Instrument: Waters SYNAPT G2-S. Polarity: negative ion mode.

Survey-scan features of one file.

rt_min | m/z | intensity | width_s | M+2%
4.90 | 553.159 | 9.8e2 | 5 | -
4.90 | 210.077 | 9.5e2 | 5 | -
4.90 | 257.176 | 7.0e2 | 5 | -
4.90 | 459.094 | 6.1e2 | 9 | -
4.90 | 395.170 | 4.4e2 | 4 | -
4.90 | 218.905 | 4.4e2 | 64 | -
4.90 | 403.197 | 3.5e2 | 5 | -
4.90 | 529.068 | 3.5e2 | 11 | -
4.90 | 196.051 | 3.2e2 | 25 | -
4.90 | 525.072 | 3.0e2 | 4 | -
4.90 | 474.121 | 3.0e2 | 4 | -
4.91 | 441.175 | 4.1e3 | 7 | -
4.91 | 769.365 | 2.0e3 | 4 | -
4.91 | 531.176 | 1.3e3 | 5 | -
4.91 | 509.106 | 1.1e3 | 6 | -
4.91 | 471.156 | 9.4e2 | 4 | -
4.91 | 515.119 | 8.4e2 | 7 | -
4.91 | 457.141 | 8.0e2 | 5 | -
4.91 | 439.160 | 7.9e2 | 4 | -
4.91 | 223.040 | 6.6e2 | 28 | -
4.91 | 409.163 | 6.5e2 | 4 | -
4.91 | 613.088 | 6.3e2 | 6 | -
4.91 | 555.110 | 5.5e2 | 4 | -
4.91 | 179.056 | 5.5e2 | 7 | -
4.91 | 119.034 | 5.5e2 | 4 | -
4.91 | 391.198 | 5.2e2 | 8 | -
4.91 | 509.164 | 4.3e2 | 4 | -
4.91 | 248.990 | 4.3e2 | 17 | -
4.91 | 419.192 | 3.6e2 | 4 | -
4.91 | 501.196 | 3.6e2 | 4 | -
4.91 | 101.024 | 3.3e2 | 5 | -
4.91 | 629.058 | 3.2e2 | 4 | -
4.91 | 456.809 | 3.0e2 | 40 | -
4.93 | 425.182 | 3.2e3 | 5 | -
4.93 | 323.161 | 1.3e3 | 6 | -
4.93 | 607.072 | 7.9e2 | 4 | -
4.93 | 113.024 | 6.6e2 | 5 | -
4.93 | 457.153 | 5.0e2 | 9 | -
4.93 | 271.062 | 5.0e2 | 24 | -
4.93 | 524.069 | 4.6e2 | 4 | -
4.93 | 403.160 | 3.4e2 | 6 | -
4.95 | 263.129 | 5.1e3 | 5 | -
4.95 | 336.007 | 1.5e3 | 24 | -
4.95 | 273.172 | 9.2e2 | 6 | -
4.95 | 219.139 | 6.9e2 | 5 | -
4.95 | 225.055 | 6.7e2 | 13 | -
4.95 | 333.637 | 4.0e2 | 12 | -
4.95 | 367.789 | 2.9e2 | 12 | -
4.98 | 240.124 | 4.4e3 | 6 | -
4.98 | 429.212 | 1.1e3 | 7 | -
4.98 | 256.155 | 8.0e2 | 5 | -
4.98 | 134.894 | 4.8e2 | 35 | -
4.98 | 204.067 | 4.8e2 | 5 | -
4.98 | 360.072 | 3.3e2 | 5 | -
4.98 | 383.079 | 3.0e2 | 11 | -
4.98 | 389.128 | 3.0e2 | 8 | -
4.99 | 361.151 | 3.0e3 | 5 | -
4.99 | 199.097 | 2.2e3 | 7 | -
4.99 | 243.124 | 2.0e3 | 5 | -
4.99 | 255.056 | 1.2e3 | 31 | -
4.99 | 429.216 | 8.5e2 | 7 | -
4.99 | 215.002 | 7.4e2 | 27 | -
4.99 | 444.187 | 5.8e2 | 6 | -
4.99 | 209.060 | 5.1e2 | 23 | -
4.99 | 389.123 | 4.4e2 | 8 | -
4.99 | 245.044 | 3.4e2 | 8 | -
4.99 | 363.074 | 3.2e2 | 11 | -
5.01 | 387.203 | 5.3e3 | 5 | -
5.01 | 221.079 | 2.0e3 | 6 | -
5.01 | 223.061 | 1.8e3 | 5 | -
5.01 | 319.047 | 1.3e3 | 4 | -
5.01 | 443.067 | 1.2e3 | 7 | -
5.01 | 417.214 | 5.6e2 | 8 | -
5.01 | 221.118 | 5.4e2 | 7 | -
5.01 | 507.150 | 5.4e2 | 6 | -
5.01 | 454.960 | 4.8e2 | 7 | -
5.01 | 341.030 | 4.2e2 | 5 | -
5.01 | 135.081 | 3.1e2 | 4 | -
5.01 | 135.045 | 3.0e2 | 35 | -
5.03 | 268.155 | 1.9e3 | 4 | -
5.03 | 452.958 | 1.3e3 | 23 | -
5.03 | 224.047 | 7.2e2 | 23 | -
5.03 | 376.144 | 3.0e2 | 26 | -
5.04 | 385.186 | 2.4e3 | 5 | -
5.04 | 215.108 | 2.1e3 | 5 | -
5.04 | 381.229 | 1.2e3 | 5 | -
5.04 | 379.047 | 1.1e3 | 4 | -
5.04 | 483.104 | 5.5e2 | 4 | -
5.04 | 246.077 | 5.2e2 | 6 | -
5.04 | 327.085 | 4.9e2 | 4 | -
5.04 | 395.027 | 3.5e2 | 13 | -
5.06 | 260.097 | 3.3e3 | 36 | -
5.06 | 227.107 | 1.1e3 | 4 | -
5.06 | 245.118 | 8.8e2 | 4 | -
5.06 | 195.045 | 5.4e2 | 29 | -
5.06 | 425.145 | 4.7e2 | 6 | -
5.06 | 269.138 | 3.9e2 | 12 | -
5.06 | 435.223 | 3.3e2 | 8 | -
5.08 | 284.150 | 1.9e3 | 5 | -
5.08 | 409.147 | 7.3e2 | 5 | -
5.08 | 507.115 | 5.7e2 | 5 | -
5.08 | 485.134 | 4.5e2 | 4 | -
5.08 | 457.081 | 3.1e2 | 6 | -
5.08 | 321.046 | 3.1e2 | 9 | -
5.08 | 527.084 | 2.9e2 | 7 | -
5.10 | 256.155 | 4.2e3 | 6 | -
5.10 | 351.018 | 2.3e3 | 29 | 7
5.10 | 359.171 | 6.2e2 | 4 | -
5.10 | 376.104 | 4.6e2 | 6 | -
5.10 | 286.167 | 4.3e2 | 9 | -
5.10 | 393.159 | 3.5e2 | 13 | -
5.10 | 290.106 | 3.0e2 | 14 | -
5.11 | 365.034 | 2.0e3 | 25 | -
5.11 | 456.158 | 1.9e3 | 20 | -
5.11 | 323.136 | 1.3e3 | 5 | -
5.11 | 288.181 | 7.6e2 | 5 | -
5.11 | 373.096 | 6.1e2 | 6 | -
5.11 | 320.154 | 5.9e2 | 6 | -
5.11 | 427.197 | 5.2e2 | 9 | -
5.11 | 577.121 | 3.5e2 | 16 | -
5.13 | 285.077 | 6.7e2 | 18 | -
5.13 | 387.113 | 4.7e2 | 7 | -
5.13 | 226.919 | 3.7e2 | 11 | -
5.13 | 273.170 | 3.6e2 | 11 | -
5.13 | 306.135 | 3.4e2 | 5 | -
5.16 | 266.140 | 4.3e3 | 6 | -
5.16 | 247.839 | 8.0e2 | 36 | -
5.16 | 278.880 | 7.4e2 | 24 | -
5.16 | 201.114 | 5.7e2 | 6 | -
5.16 | 336.860 | 5.6e2 | 21 | -
5.16 | 225.114 | 5.1e2 | 5 | -
5.16 | 347.208 | 4.8e2 | 5 | -
5.16 | 352.825 | 4.3e2 | 30 | -
5.16 | 425.181 | 4.2e2 | 6 | -
5.16 | 386.090 | 3.9e2 | 5 | -
5.16 | 345.156 | 3.4e2 | 5 | -
5.18 | 379.144 | 1.9e3 | 9 | -
5.18 | 265.145 | 9.9e2 | 12 | -
5.18 | 289.167 | 5.4e2 | 7 | -
5.18 | 385.188 | 4.5e2 | 13 | -
5.19 | 481.142 | 4.0e2 | 9 | -
5.21 | 503.122 | 1.6e3 | 7 | -
5.21 | 361.188 | 1.1e3 | 6 | -
5.21 | 193.035 | 8.9e2 | 11 | -
5.21 | 323.078 | 4.6e2 | 4 | -
5.21 | 477.140 | 3.6e2 | 5 | -
5.21 | 305.063 | 3.4e2 | 7 | -
5.23 | 199.097 | 1.8e3 | 6 | -
5.23 | 367.013 | 1.3e3 | 29 | -
5.23 | 448.219 | 1.2e3 | 5 | -
5.23 | 287.056 | 1.1e3 | 7 | -
5.23 | 451.160 | 8.9e2 | 6 | -
5.23 | 240.124 | 8.6e2 | 7 | -
5.23 | 157.123 | 3.5e2 | 4 | -
5.23 | 366.011 | 3.4e2 | 5 | -
5.24 | 452.197 | 4.4e3 | 5 | -
5.24 | 483.178 | 3.7e3 | 6 | 5
5.24 | 581.145 | 9.5e2 | 4 | -
5.24 | 443.193 | 6.3e2 | 6 | -
5.24 | 550.165 | 5.6e2 | 4 | -
5.24 | 1072.446 | 3.4e2 | 6 | -
5.24 | 337.020 | 3.2e2 | 8 | -
5.24 | 440.170 | 3.0e2 | 6 | -
5.26 | 157.087 | 9.8e2 | 5 | -
5.26 | 174.956 | 7.0e2 | 50 | -
5.26 | 320.154 | 6.4e2 | 5 | -
5.26 | 200.129 | 6.1e2 | 4 | -
5.26 | 130.966 | 5.1e2 | 9 | -
5.26 | 1022.960 | 4.4e2 | 7 | -
5.26 | 316.048 | 3.2e2 | 4 | -
5.26 | 136.922 | 3.0e2 | 59 | -
5.28 | 391.198 | 1.5e3 | 5 | -
5.28 | 475.090 | 8.5e2 | 7 | -
5.28 | 270.829 | 3.7e2 | 20 | -
5.28 | 145.930 | 3.2e2 | 25 | -
5.28 | 152.894 | 3.0e2 | 15 | -
5.28 | 695.174 | 3.0e2 | 15 | -
5.30 | 284.150 | 3.2e3 | 5 | -
5.30 | 355.140 | 2.2e3 | 6 | -
5.30 | 334.134 | 1.1e3 | 5 | -
5.30 | 373.188 | 9.2e2 | 7 | -
5.30 | 186.930 | 4.9e2 | 28 | -
5.30 | 269.139 | 3.8e2 | 11 | -
5.30 | 493.138 | 3.5e2 | 6 | -
5.30 | 162.022 | 3.1e2 | 7 | -
5.30 | 511.056 | 3.0e2 | 53 | -
5.31 | 180.912 | 1.5e3 | 62 | -
5.31 | 435.224 | 8.2e2 | 5 | -
5.31 | 429.179 | 4.0e2 | 8 | -
5.31 | 212.046 | 3.9e2 | 19 | -
5.31 | 528.088 | 2.9e2 | 12 | -
5.34 | 473.147 | 3.2e3 | 6 | -
5.34 | 364.022 | 2.8e3 | 30 | -
5.34 | 245.139 | 1.2e3 | 6 | -
5.34 | 256.156 | 7.7e2 | 6 | -
5.34 | 571.118 | 6.4e2 | 6 | -
5.34 | 649.291 | 6.0e2 | 6 | -
5.34 | 1108.457 | 4.2e2 | 8 | -
5.34 | 747.258 | 3.7e2 | 7 | -
5.34 | 365.093 | 3.2e2 | 5 | -
5.36 | 1058.477 | 1.6e3 | 8 | -
5.36 | 339.109 | 1.1e3 | 6 | -
5.36 | 270.136 | 7.4e2 | 8 | -
5.36 | 282.135 | 4.9e2 | 5 | -
5.38 | 266.140 | 2.7e3 | 5 | -
5.38 | 1107.460 | 8.9e2 | 7 | -
5.38 | 527.088 | 6.1e2 | 19 | -
5.38 | 240.043 | 5.9e2 | 14 | -
5.38 | 260.874 | 5.7e2 | 17 | -
5.38 | 459.224 | 4.9e2 | 4 | -
5.38 | 381.228 | 3.7e2 | 5 | -
5.38 | 248.899 | 3.5e2 | 12 | -
5.39 | 283.061 | 4.4e3 | 28 | -
5.39 | 306.064 | 1.4e3 | 5 | -
5.39 | 365.017 | 1.3e3 | 19 | -
5.39 | 263.129 | 8.7e2 | 6 | -
5.39 | 495.056 | 3.2e2 | 4 | -
5.39 | 358.842 | 3.2e2 | 51 | -
5.41 | 211.043 | 2.6e3 | 29 | -
5.41 | 433.115 | 1.6e3 | 6 | -
5.41 | 273.077 | 1.3e3 | 5 | -
5.41 | 297.042 | 1.2e3 | 6 | -
5.41 | 323.079 | 9.9e2 | 5 | -
5.41 | 379.146 | 8.3e2 | 3 | -
5.41 | 157.123 | 6.4e2 | 5 | -
5.41 | 471.090 | 6.2e2 | 6 | -
5.41 | 254.102 | 5.4e2 | 6 | -
5.41 | 375.166 | 5.3e2 | 9 | -
5.41 | 569.062 | 4.5e2 | 5 | -
5.41 | 593.025 | 4.2e2 | 4 | -
5.41 | 475.086 | 4.1e2 | 5 | -
5.41 | 259.097 | 3.8e2 | 8 | -
5.41 | 271.116 | 3.4e2 | 4 | -
5.43 | 449.110 | 5.3e3 | 5 | 5
5.43 | 473.073 | 2.2e3 | 6 | -
5.43 | 268.038 | 1.6e3 | 27 | -
5.43 | 547.078 | 1.1e3 | 5 | -
5.43 | 381.102 | 1.0e3 | 22 | -
5.43 | 297.041 | 7.8e2 | 7 | -
5.43 | 1127.504 | 5.8e2 | 5 | -
5.43 | 531.081 | 3.7e2 | 6 | -
5.43 | 374.808 | 3.1e2 | 36 | -
5.43 | 463.255 | 3.0e2 | 15 | -
5.44 | 223.040 | 9.0e2 | 7 | -
5.44 | 209.061 | 6.1e2 | 5 | -
5.44 | 323.199 | 5.9e2 | 4 | -
5.44 | 196.098 | 4.2e2 | 3 | -
5.44 | 447.132 | 4.2e2 | 5 | -
5.44 | 196.885 | 3.8e2 | 15 | -
5.46 | 224.047 | 1.0e3 | 6 | -
5.46 | 195.045 | 7.8e2 | 6 | -
5.46 | 191.143 | 7.0e2 | 5 | -
5.46 | 321.042 | 5.2e2 | 9 | -
5.46 | 252.043 | 4.1e2 | 6 | -
5.48 | 201.113 | 4.0e3 | 5 | -
5.48 | 439.162 | 3.2e3 | 6 | -
5.48 | 319.048 | 1.7e3 | 5 | -
5.48 | 341.031 | 1.1e3 | 5 | -
5.48 | 225.054 | 7.3e2 | 6 | -
5.48 | 349.977 | 5.9e2 | 5 | -
5.48 | 362.164 | 5.0e2 | 20 | -
5.48 | 571.114 | 4.3e2 | 7 | -
5.48 | 559.114 | 3.5e2 | 12 | -
5.50 | 221.080 | 4.6e3 | 6 | -
5.50 | 371.081 | 3.5e3 | 6 | -
5.50 | 473.146 | 2.4e3 | 6 | -
5.50 | 280.119 | 9.1e2 | 5 | -
5.50 | 191.020 | 6.8e2 | 21 | -
5.50 | 237.054 | 6.5e2 | 5 | -
5.50 | 285.171 | 5.7e2 | 6 | -
5.50 | 211.097 | 4.9e2 | 8 | -
5.50 | 357.002 | 4.1e2 | 9 | -
5.50 | 352.179 | 3.2e2 | 8 | -
5.50 | 537.128 | 3.1e2 | 9 | -
5.52 | 785.444 | 2.8e3 | 5 | -
5.52 | 883.413 | 8.7e2 | 5 | -
5.52 | 377.183 | 8.1e2 | 6 | -
5.52 | 116.928 | 5.3e2 | 65 | -
5.52 | 369.119 | 5.1e2 | 7 | -
5.52 | 272.150 | 3.4e2 | 7 | -
5.52 | 429.216 | 3.3e2 | 13 | -
5.54 | 410.129 | 3.9e3 | 8 | -
5.54 | 149.024 | 2.4e3 | 5 | -
5.54 | 219.106 | 5.3e2 | 6 | -
5.54 | 240.044 | 3.3e2 | 8 | -
5.56 | 273.171 | 8.1e2 | 4 | -
5.56 | 379.035 | 5.5e2 | 15 | -
5.56 | 530.078 | 4.7e2 | 6 | -
5.56 | 1000.963 | 4.4e2 | 4 | -
5.56 | 225.114 | 3.8e2 | 14 | -
5.56 | 475.127 | 3.6e2 | 4 | -
5.56 | 265.107 | 3.5e2 | 13 | -
5.58 | 243.124 | 3.2e3 | 5 | -
5.58 | 199.134 | 6.8e2 | 4 | -
5.58 | 360.113 | 5.9e2 | 11 | -
5.58 | 577.253 | 4.7e2 | 9 | -
5.58 | 363.073 | 3.7e2 | 4 | -
5.58 | 339.018 | 3.5e2 | 12 | -
5.59 | 383.045 | 3.8e3 | 17 | 5
5.59 | 459.236 | 1.3e3 | 4 | -
5.59 | 1043.470 | 1.2e3 | 4 | -
5.59 | 362.089 | 8.6e2 | 4 | -
5.59 | 270.135 | 7.2e2 | 3 | -
5.59 | 403.198 | 5.5e2 | 5 | -
5.59 | 259.099 | 4.8e2 | 4 | -
5.59 | 283.118 | 3.4e2 | 5 | -
5.61 | 242.140 | 5.3e3 | 5 | -
5.61 | 116.035 | 2.4e3 | 4 | -
5.61 | 395.172 | 2.4e3 | 5 | -
5.61 | 459.094 | 1.5e3 | 5 | -
5.61 | 345.157 | 6.6e2 | 5 | -
5.61 | 505.136 | 6.0e2 | 5 | -
5.61 | 232.995 | 5.8e2 | 21 | -
5.61 | 310.128 | 5.7e2 | 4 | -
5.63 | 397.150 | 1.7e3 | 4 | -
5.63 | 495.117 | 1.6e3 | 4 | -
5.63 | 473.135 | 8.2e2 | 4 | -
5.63 | 447.131 | 7.2e2 | 4 | -
5.63 | 477.143 | 6.8e2 | 4 | -
5.63 | 301.073 | 6.4e2 | 5 | -
5.63 | 453.175 | 5.5e2 | 5 | -
5.63 | 261.008 | 4.5e2 | 12 | -
5.63 | 413.054 | 4.1e2 | 12 | -
5.63 | 395.030 | 3.6e2 | 25 | -
5.64 | 1036.482 | 1.8e3 | 4 | -
5.64 | 267.067 | 1.2e3 | 4 | -
5.64 | 397.060 | 9.0e2 | 19 | -
5.64 | 413.182 | 8.9e2 | 4 | -
5.64 | 252.042 | 6.7e2 | 8 | -
5.66 | 245.140 | 2.9e3 | 9 | -
5.66 | 254.140 | 1.2e3 | 6 | -
5.66 | 175.025 | 1.1e3 | 6 | -
5.66 | 445.078 | 7.7e2 | 5 | -
5.66 | 563.050 | 7.3e2 | 4 | -
5.66 | 113.024 | 7.0e2 | 7 | -
5.66 | 299.187 | 6.6e2 | 8 | -
5.66 | 1085.464 | 6.6e2 | 3 | -
5.66 | 541.067 | 4.8e2 | 4 | -
5.66 | 229.145 | 4.3e2 | 6 | -
5.66 | 376.143 | 3.2e2 | 16 | -
5.66 | 621.115 | 3.1e2 | 16 | -
5.66 | 363.182 | 3.1e2 | 29 | -
5.68 | 355.119 | 1.4e3 | 4 | -
5.68 | 415.190 | 1.2e3 | 7 | -
5.68 | 509.041 | 8.6e2 | 21 | -
5.68 | 621.108 | 4.9e2 | 15 | -
5.68 | 433.116 | 3.6e2 | 8 | -
5.68 | 204.030 | 3.4e2 | 22 | -
5.68 | 332.116 | 3.0e2 | 6 | -
5.71 | 373.130 | 3.8e3 | 6 | -
5.71 | 221.080 | 3.1e3 | 5 | -
5.71 | 285.041 | 2.4e3 | 6 | -
5.71 | 507.152 | 2.0e3 | 7 | -
5.71 | 364.998 | 1.6e3 | 20 | -
5.71 | 401.146 | 1.4e3 | 5 | -
5.71 | 449.110 | 1.4e3 | 6 | -
5.71 | 229.018 | 1.4e3 | 16 | -
5.71 | 359.136 | 1.2e3 | 9 | -
5.71 | 445.244 | 9.9e2 | 5 | -
5.71 | 343.213 | 8.3e2 | 9 | -
5.71 | 336.015 | 4.9e2 | 9 | -
5.71 | 413.057 | 4.4e2 | 7 | -
5.71 | 475.090 | 4.3e2 | 8 | -
5.71 | 282.143 | 4.3e2 | 8 | -
5.71 | 471.087 | 3.1e2 | 6 | -
5.72 | 463.125 | 3.1e3 | 7 | -
5.72 | 285.135 | 3.1e3 | 7 | -
5.72 | 427.161 | 1.4e3 | 5 | -
5.72 | 479.103 | 1.3e3 | 5 | -
5.72 | 241.145 | 1.3e3 | 7 | -
5.72 | 287.108 | 1.2e3 | 11 | -
5.72 | 371.081 | 6.2e2 | 6 | -
5.72 | 185.118 | 4.1e2 | 4 | -
5.72 | 425.180 | 3.7e2 | 6 | -
5.72 | 335.112 | 3.6e2 | 5 | -
5.72 | 178.050 | 3.0e2 | 16 | -
5.74 | 552.269 | 1.4e3 | 4 | -
5.74 | 318.063 | 1.4e3 | 4 | -
5.74 | 575.272 | 1.3e3 | 4 | -
5.74 | 269.140 | 1.1e3 | 6 | -
5.74 | 284.151 | 1.0e3 | 3 | -
5.74 | 349.203 | 9.6e2 | 4 | -
5.74 | 288.190 | 6.1e2 | 13 | -
5.74 | 441.213 | 5.8e2 | 5 | -
5.74 | 973.191 | 5.4e2 | 20 | -
5.74 | 266.140 | 5.3e2 | 19 | -
5.74 | 328.071 | 5.3e2 | 6 | -
5.74 | 251.129 | 5.2e2 | 5 | -
5.74 | 428.139 | 4.4e2 | 16 | -
5.74 | 360.131 | 4.4e2 | 6 | -
5.74 | 503.122 | 3.5e2 | 6 | -
5.76 | 358.134 | 4.7e3 | 10 | -
5.76 | 421.209 | 4.1e3 | 3 | -
5.76 | 371.135 | 2.4e3 | 6 | -
5.76 | 385.150 | 1.2e3 | 9 | -
5.76 | 401.181 | 1.2e3 | 4 | -
5.76 | 473.110 | 1.1e3 | 4 | -
5.76 | 267.123 | 9.8e2 | 8 | -
5.76 | 405.069 | 6.0e2 | 10 | -
5.76 | 376.146 | 4.8e2 | 6 | -
